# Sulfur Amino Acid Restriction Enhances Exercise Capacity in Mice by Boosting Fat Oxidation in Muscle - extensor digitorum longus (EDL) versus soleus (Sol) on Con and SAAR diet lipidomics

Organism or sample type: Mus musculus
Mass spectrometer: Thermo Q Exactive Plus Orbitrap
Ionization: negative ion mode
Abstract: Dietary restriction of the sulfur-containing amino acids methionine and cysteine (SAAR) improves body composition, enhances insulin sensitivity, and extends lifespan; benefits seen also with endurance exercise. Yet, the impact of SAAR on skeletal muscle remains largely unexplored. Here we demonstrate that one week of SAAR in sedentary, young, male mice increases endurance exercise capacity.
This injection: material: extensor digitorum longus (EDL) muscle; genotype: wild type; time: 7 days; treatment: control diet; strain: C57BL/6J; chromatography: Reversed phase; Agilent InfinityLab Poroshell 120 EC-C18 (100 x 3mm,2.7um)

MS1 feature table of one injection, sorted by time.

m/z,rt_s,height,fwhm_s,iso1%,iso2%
254.148,449,1.1e5,6,-,-
339.254,450,8.9e5,15,24,-
429.334,450,4.6e5,8,31,-
233.119,450,4.1e5,11,-,-
343.156,450,3.1e5,10,-,-
273.150,450,3.0e5,10,-,-
277.218,450,2.1e5,17,-,-
509.348,450,1.5e5,50,-,-
223.171,450,1.0e5,8,-,-
483.333,452,4.4e5,28,33,-
232.098,452,1.8e5,8,-,-
451.270,452,1.5e5,14,-,-
403.225,452,1.4e5,11,-,-
319.156,452,8.8e4,14,-,-
526.317,452,8.5e4,10,-,-
231.139,453,7.7e5,8,17,-
343.228,453,7.3e5,8,25,-
439.307,453,3.6e5,46,29,-
265.181,453,3.5e5,31,-,-
313.174,453,1.4e5,15,-,-
205.123,453,1.3e5,14,-,-
519.296,453,1.2e5,10,-,-
255.176,453,1.1e5,7,-,-
475.262,455,4.5e5,11,31,-
215.165,455,4.1e5,20,-,-
287.166,455,2.3e5,32,-,-
419.258,455,1.8e5,11,-,-
347.223,455,1.5e5,55,-,-
222.077,455,1.5e5,13,-,-
446.276,455,1.4e5,13,-,-
460.234,455,1.3e5,24,-,-
492.201,455,1.3e5,14,-,-
321.220,455,1.1e5,11,-,-
210.077,455,1.1e5,15,-,-
465.307,455,9.4e4,14,-,-
391.249,455,9.1e4,11,-,-
201.113,455,9.0e4,83,-,-
347.200,455,8.9e4,17,-,-
382.269,455,8.7e4,14,-,-
297.127,456,4.3e5,8,-,-
